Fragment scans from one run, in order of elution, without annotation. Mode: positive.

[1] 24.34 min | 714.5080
```text
'86.090': 8
'184.097': 100
'185.128': 7
'196.125': 5
'427.342': 14
'502.503': 5
'574.595': 10
```

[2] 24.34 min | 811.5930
```text
'184.085': 100
'185.041': 36
'186.078': 24
```

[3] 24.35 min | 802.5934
```text
'86.104': 15
'104.023': 4
'184.023': 100
'536.284': 6
'619.475': 12
'802.598': 5
```

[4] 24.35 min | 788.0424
```text
'69.017': 13
'80.949': 23
'85.082': 6
'95.005': 8
'135.883': 6
'157.004': 6
'184.113': 61
'184.943': 23
'185.980': 18
'187.135': 10
'194.179': 5
'196.184': 8
'248.941': 5
'266.327': 12
'267.120': 53
'268.054': 8
'284.222': 18
'292.263': 14
'310.338': 100
'396.767': 5
'440.963': 8
'446.052': 17
'460.065': 5
'489.779': 6
'527.231': 5
'534.530': 6
'563.859': 5
'583.627': 5
```

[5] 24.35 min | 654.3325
```text
'184.015': 5
'525.225': 18
'581.255': 100
'637.245': 59
```

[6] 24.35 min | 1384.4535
```text
'184.140': 56
'461.819': 34
'462.767': 100
'463.682': 27
'489.531': 40
'490.674': 90
'504.976': 31
'521.381': 23
'521.815': 33
'531.657': 25
'532.691': 24
'546.771': 52
'574.816': 50
'575.174': 32
'589.069': 31
'589.821': 75
'591.867': 31
'605.802': 25
'608.118': 27
'615.855': 31
'616.499': 24
'616.879': 72
'619.680': 23
'649.010': 43
'650.915': 25
'675.928': 41
'691.985': 34
'698.863': 55
```

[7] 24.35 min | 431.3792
```text
'56.981': 15
'71.052': 14
'72.902': 6
'81.112': 9
'83.006': 11
'85.044': 13
'95.122': 11
'123.065': 7
'151.058': 16
'163.997': 8
'165.042': 41
'166.047': 21
'166.975': 100
'175.142': 6
'177.189': 7
'179.023': 6
'189.126': 6
'191.074': 9
'193.022': 11
'203.188': 10
'205.141': 12
'206.088': 6
'207.115': 16
'319.253': 6
'361.074': 21
'375.203': 16
'403.153': 6
'413.444': 8
```

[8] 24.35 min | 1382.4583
```text
'434.444': 27
'458.732': 24
'460.841': 59
'462.677': 31
'487.587': 41
'488.478': 44
'488.802': 56
'489.140': 40
'490.816': 53
'502.794': 61
'530.883': 31
'544.854': 28
'545.876': 27
'547.908': 33
'561.792': 47
'572.845': 40
'586.792': 100
'601.816': 49
'602.869': 37
'607.706': 27
'633.686': 27
'647.131': 33
'673.965': 69
'676.207': 36
'696.698': 24
'716.905': 28
'724.893': 66
'783.892': 33
```

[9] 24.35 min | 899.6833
```text
'85.055': 6
'104.119': 28
'121.108': 8
'174.052': 11
'184.054': 100
'184.987': 14
'201.168': 9
'202.900': 19
'290.030': 13
'300.774': 13
'302.085': 29
'350.681': 6
'403.983': 11
'414.932': 6
'427.280': 10
'500.162': 8
'524.178': 8
'526.158': 5
'555.799': 6
'615.356': 7
'725.086': 17
'745.721': 6
'787.438': 6
'816.904': 6
'824.838': 10
'828.689': 23
'840.512': 10
'882.607': 30
```

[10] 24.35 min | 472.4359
```text
'56.946': 4
'71.019': 10
'87.989': 4
'97.087': 5
'111.106': 5
'118.923': 6
'159.119': 6
'164.812': 4
'167.158': 10
'183.074': 4
'199.059': 10
'203.046': 9
'210.057': 6
'213.007': 9
'231.094': 100
'250.311': 8
'271.713': 7
'338.987': 6
'343.022': 7
'356.939': 7
'360.173': 6
'369.212': 4
'384.383': 5
'401.230': 13
'416.234': 25
'437.371': 5
'454.233': 11
'455.551': 9
```

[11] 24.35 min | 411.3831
```text
'56.996': 6
'66.977': 12
'71.055': 5
'85.024': 14
'89.111': 4
'95.036': 7
'113.050': 9
'114.012': 7
'147.085': 8
'161.003': 4
'162.115': 5
'190.078': 5
'227.196': 4
'229.980': 4
'244.172': 7
'377.374': 100
```

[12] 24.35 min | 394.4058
```text
'57.046': 29
'68.992': 18
'70.995': 15
'81.080': 42
'85.005': 13
'95.019': 20
'96.006': 14
'97.035': 25
'99.964': 12
'107.087': 16
'109.047': 20
'110.068': 13
'111.055': 14
'122.151': 13
'123.089': 14
'135.095': 32
'136.018': 12
'147.038': 20
'149.111': 15
'159.189': 17
'160.941': 13
'162.075': 28
'227.279': 12
'243.242': 19
'255.317': 18
'335.196': 11
'377.381': 100
'378.266': 28
```

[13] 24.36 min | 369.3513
```text
'55.051': 4
'56.951': 19
'71.034': 21
'72.997': 29
'83.033': 6
'91.039': 27
'95.058': 5
'101.014': 46
'109.083': 6
'110.098': 4
'111.113': 80
'129.015': 100
'135.161': 5
'136.124': 5
'147.045': 45
'148.063': 13
'149.004': 12
'150.026': 5
'151.007': 5
'162.142': 5
'167.036': 6
'190.111': 4
'285.008': 36
'300.998': 9
'355.087': 15
```

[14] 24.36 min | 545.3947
```text
'104.134': 13
'184.028': 100
'185.023': 23
'356.269': 5
```

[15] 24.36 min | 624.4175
```text
'83.053': 4
'95.105': 6
'221.046': 8
'223.003': 5
'225.082': 8
'227.013': 5
'239.077': 15
'240.162': 5
'264.253': 100
'280.263': 4
'295.126': 8
'297.150': 7
'301.015': 6
'355.062': 6
'371.073': 6
'502.514': 33
```

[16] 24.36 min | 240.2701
```text
'54.939': 33
'56.994': 100
'67.987': 36
'72.075': 29
'73.075': 96
'81.106': 64
'83.030': 29
'89.067': 34
'91.079': 65
'92.085': 32
'93.111': 60
'95.038': 59
'96.094': 45
'105.047': 50
'107.113': 64
'109.115': 44
'110.984': 43
'116.159': 28
'121.117': 84
'122.998': 28
'135.081': 64
'149.095': 50
'158.188': 62
'163.025': 64
'183.953': 51
'198.188': 29
'221.960': 68
'223.117': 31
```

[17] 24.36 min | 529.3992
```text
'85.083': 5
'86.118': 10
'102.101': 100
'104.078': 13
'184.028': 9
'472.245': 7
```

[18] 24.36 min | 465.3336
```text
'56.999': 20
'85.074': 16
'95.007': 22
'96.909': 13
'109.093': 15
'149.018': 19
'165.071': 12
'179.068': 16
'181.230': 20
'184.009': 100
'199.097': 18
'199.934': 14
'227.135': 22
'255.002': 17
'284.943': 19
'342.231': 16
'353.007': 12
'360.039': 16
'361.013': 37
'362.049': 67
'371.166': 12
'383.200': 17
'409.254': 36
'409.678': 15
'430.312': 24
'432.139': 67
'436.367': 47
'447.523': 18
```

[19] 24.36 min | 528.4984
```text
'86.116': 9
'102.138': 16
'104.121': 74
'184.011': 100
'511.376': 19
```

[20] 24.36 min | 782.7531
```text
'86.891': 31
'88.001': 49
'88.927': 100
'91.928': 5
'97.037': 7
'105.030': 9
'105.879': 14
'107.109': 11
'125.857': 27
'128.075': 22
'185.849': 5
'313.299': 12
'478.366': 22
'496.384': 43
'526.372': 17
```

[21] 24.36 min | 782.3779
```text
'87.042': 92
'89.861': 4
'91.909': 6
'101.870': 8
'105.093': 21
'106.076': 8
'107.096': 22
'126.967': 28
'128.012': 36
'182.969': 100
'185.889': 10
'313.246': 21
'419.256': 5
'478.390': 38
'496.335': 74
'526.367': 32
'544.402': 7
'599.583': 14
```

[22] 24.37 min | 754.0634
```text
'86.057': 20
'146.912': 26
'184.060': 100
'478.268': 5
'526.275': 8
'526.621': 5
'542.588': 27
'549.496': 24
'549.823': 4
'571.208': 5
'571.556': 40
'621.482': 21
'666.361': 23
'673.130': 4
'695.439': 29
'695.981': 4
'725.572': 9
```

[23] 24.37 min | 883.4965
```text
'163.080': 8
'180.960': 5
'184.032': 21
'194.990': 5
'206.877': 5
'241.930': 58
'258.006': 7
'259.914': 16
'285.962': 35
'313.070': 5
'395.215': 5
'419.264': 12
'476.170': 5
'478.378': 67
'526.336': 100
'546.393': 6
'582.118': 5
```

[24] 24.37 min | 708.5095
```text
'102.115': 18
'184.030': 100
'185.047': 37
'186.032': 58
'186.966': 13
'188.060': 7
```

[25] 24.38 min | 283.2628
```text
'54.896': 17
'88.077': 44
'89.042': 21
'142.057': 100
'143.087': 100
```

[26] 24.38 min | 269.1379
```text
'46.012': 8
'55.062': 30
'56.943': 58
'59.002': 7
'66.916': 11
'69.053': 12
'70.910': 17
'82.950': 9
'85.113': 9
'88.019': 13
'96.019': 7
'97.026': 10
'98.070': 9
'99.090': 100
'100.061': 50
'100.995': 11
'103.074': 7
'109.034': 10
'120.958': 8
'123.059': 10
'126.071': 14
'154.178': 7
'157.972': 23
'164.156': 6
'167.977': 8
'196.030': 10
'212.152': 7
'227.969': 15
```

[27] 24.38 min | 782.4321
```text
'87.897': 43
'88.879': 88
'99.986': 38
'104.875': 7
'106.088': 7
'107.045': 10
'128.088': 17
'182.825': 24
'184.066': 100
'313.270': 11
'478.376': 18
'496.403': 33
'526.367': 15
'599.519': 7
```

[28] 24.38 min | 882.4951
```text
'166.004': 13
'184.114': 100
'268.013': 93
'282.078': 13
'284.194': 24
'293.887': 13
'301.837': 14
'302.359': 17
'313.049': 24
'338.264': 13
'387.014': 13
'387.470': 16
'400.228': 12
'407.396': 17
'426.301': 46
'473.468': 15
'487.282': 22
'496.251': 14
'499.351': 26
'526.351': 24
'527.367': 16
'534.191': 38
'575.097': 14
'599.332': 19
'700.918': 13
'719.012': 16
'748.437': 17
'787.567': 15
```

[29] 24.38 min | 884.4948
```text
'104.124': 16
'124.915': 8
'163.041': 6
'180.936': 10
'184.013': 19
'207.044': 4
'235.193': 5
'242.031': 26
'243.049': 17
'259.313': 4
'259.902': 6
'281.909': 5
'283.211': 5
'285.960': 25
'286.939': 34
'353.067': 6
'362.228': 5
'419.262': 8
'478.412': 33
'479.297': 23
'494.062': 6
'497.180': 14
'497.574': 4
'526.326': 100
'527.269': 30
'535.163': 5
'629.355': 6
'839.532': 17
```

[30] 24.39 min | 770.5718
```text
'69.098': 5
'86.024': 9
'146.995': 14
'184.097': 100
'185.085': 18
'186.051': 11
'385.295': 5
'490.053': 10
'523.326': 8
'648.500': 37
```

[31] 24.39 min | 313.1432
```text
'54.957': 10
'56.992': 29
'67.010': 4
'69.030': 16
'81.026': 23
'83.006': 6
'91.005': 19
'92.034': 9
'95.131': 10
'97.073': 17
'101.137': 4
'111.055': 11
'121.115': 47
'131.139': 4
'139.053': 100
'148.988': 23
'151.004': 5
'157.069': 5
'167.055': 5
'185.063': 27
'203.074': 97
'226.052': 7
```

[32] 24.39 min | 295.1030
```text
'57.043': 28
'58.920': 6
'91.051': 5
'93.084': 9
'95.056': 14
'101.118': 12
'105.036': 8
'107.081': 8
'109.116': 8
'121.079': 13
'123.047': 8
'124.042': 9
'133.095': 18
'135.115': 21
'147.042': 21
'149.115': 9
'150.140': 4
'156.989': 10
'161.035': 53
'165.105': 11
'171.032': 11
'175.170': 49
'179.035': 5
'198.170': 5
'203.106': 43
'221.086': 100
'238.263': 8
'249.086': 6
```

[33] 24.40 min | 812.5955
```text
'86.088': 11
'184.067': 100
'185.060': 46
'186.084': 46
'187.029': 10
```

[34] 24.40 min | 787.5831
```text
'86.062': 9
'184.138': 100
'185.027': 53
'186.076': 67
'187.019': 23
'188.005': 9
'646.598': 5
'787.587': 7
```

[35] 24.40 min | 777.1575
```text
'175.210': 18
'183.824': 57
'184.181': 100
'189.187': 18
'203.169': 20
'222.935': 35
'299.188': 27
'356.065': 28
'358.896': 23
'384.968': 24
'385.770': 19
'399.758': 25
'427.712': 31
'432.819': 24
'465.692': 17
'467.872': 27
'476.951': 17
'484.556': 22
'496.811': 21
'510.927': 21
'511.807': 20
'515.803': 18
'526.738': 19
'530.627': 17
'543.915': 42
'593.423': 18
'709.370': 24
'717.533': 20
```

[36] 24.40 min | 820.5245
```text
'184.051': 100
'185.091': 26
'186.070': 9
'198.166': 5
```

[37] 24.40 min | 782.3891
```text
'86.940': 11
'87.986': 8
'184.116': 29
'184.959': 100
'186.156': 9
```

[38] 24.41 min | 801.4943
```text
'86.073': 17
'184.060': 100
'185.129': 15
'203.187': 5
'478.393': 18
'526.361': 29
'536.442': 6
'783.569': 6
```

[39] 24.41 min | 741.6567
```text
'86.111': 6
'184.070': 100
'185.022': 41
'186.025': 28
```

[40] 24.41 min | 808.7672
```text
'87.031': 53
'104.943': 6
'183.905': 100
'496.351': 6
```

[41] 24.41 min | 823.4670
```text
'70.921': 4
'86.056': 39
'93.063': 7
'104.086': 7
'123.121': 5
'125.004': 7
'126.975': 5
'184.007': 100
'185.032': 17
'185.981': 10
'198.150': 12
'199.104': 6
'354.682': 4
'363.775': 8
'478.251': 12
'479.232': 7
'498.313': 4
'505.468': 7
'526.357': 26
'552.315': 13
'553.358': 10
```

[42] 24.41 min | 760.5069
```text
'86.113': 6
'184.030': 100
'185.057': 29
'186.070': 11
'577.679': 10
'701.643': 6
```

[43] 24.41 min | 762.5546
```text
'184.064': 100
'185.093': 44
'185.974': 44
'186.954': 9
'578.441': 6
'578.777': 5
'579.616': 44
'702.622': 5
'703.604': 29
```

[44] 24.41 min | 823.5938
```text
'86.063': 16
'124.947': 6
'184.044': 100
'185.093': 29
'186.055': 11
'198.100': 5
'478.253': 6
'526.305': 7
'552.302': 8
```

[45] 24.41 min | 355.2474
```text
'57.011': 36
'69.042': 16
'72.984': 51
'73.980': 29
'81.050': 8
'83.103': 10
'84.107': 7
'85.034': 13
'91.034': 42
'91.939': 15
'109.096': 10
'122.926': 13
'133.146': 6
'134.996': 11
'143.105': 9
'145.039': 10
'147.063': 7
'177.040': 12
'202.052': 18
'249.092': 21
'250.027': 13
'253.091': 9
'267.986': 9
'269.045': 9
'269.871': 9
'285.135': 25
'285.998': 100
'303.263': 9
```

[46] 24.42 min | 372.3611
```text
'57.001': 32
'71.047': 39
'73.030': 46
'81.038': 34
'83.066': 34
'91.070': 28
'95.105': 55
'96.104': 58
'101.039': 41
'109.087': 41
'110.115': 50
'111.103': 100
'112.066': 38
'129.087': 90
'129.989': 30
'136.136': 57
'137.086': 37
'147.045': 66
'148.041': 100
'149.087': 77
'150.091': 48
'161.058': 28
'162.137': 76
'163.092': 68
'176.166': 32
'177.141': 29
'285.903': 44
'356.153': 31
```

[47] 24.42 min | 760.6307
```text
'184.113': 100
'185.021': 32
'186.036': 11
'577.588': 14
'701.634': 8
'760.641': 6
```

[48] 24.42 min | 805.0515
```text
'86.114': 10
'146.984': 19
'600.467': 5
'621.496': 14
'622.524': 100
'746.465': 18
```

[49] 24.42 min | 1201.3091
```text
'86.099': 71
'104.096': 28
'125.053': 26
'163.128': 12
'180.920': 12
'183.992': 82
'184.919': 7
'198.064': 23
'202.915': 6
'363.766': 6
'416.458': 5
'419.288': 10
'478.380': 61
'478.892': 22
'479.333': 17
'496.162': 8
'497.218': 25
'497.683': 5
'503.913': 5
'526.370': 100
'526.922': 7
'527.420': 44
'563.407': 7
'599.576': 20
'624.421': 5
'920.192': 5
'922.278': 8
'985.361': 6
```

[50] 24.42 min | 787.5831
```text
'80.975': 4
'86.107': 10
'94.980': 6
'104.092': 5
'124.942': 4
'184.028': 100
'185.063': 23
'186.079': 31
'187.055': 12
'188.054': 7
'310.272': 8
'556.217': 12
'605.554': 8
'647.546': 9
```

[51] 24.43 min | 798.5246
```text
'104.099': 10
'144.997': 4
'184.038': 100
'184.980': 12
'385.441': 6
'386.233': 4
'446.178': 4
'478.211': 6
'505.114': 4
'506.456': 6
'526.375': 12
'527.333': 8
'675.646': 5
'781.677': 5
```

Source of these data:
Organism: Homo sapiens
MS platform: Orbitrap Eclipse
Study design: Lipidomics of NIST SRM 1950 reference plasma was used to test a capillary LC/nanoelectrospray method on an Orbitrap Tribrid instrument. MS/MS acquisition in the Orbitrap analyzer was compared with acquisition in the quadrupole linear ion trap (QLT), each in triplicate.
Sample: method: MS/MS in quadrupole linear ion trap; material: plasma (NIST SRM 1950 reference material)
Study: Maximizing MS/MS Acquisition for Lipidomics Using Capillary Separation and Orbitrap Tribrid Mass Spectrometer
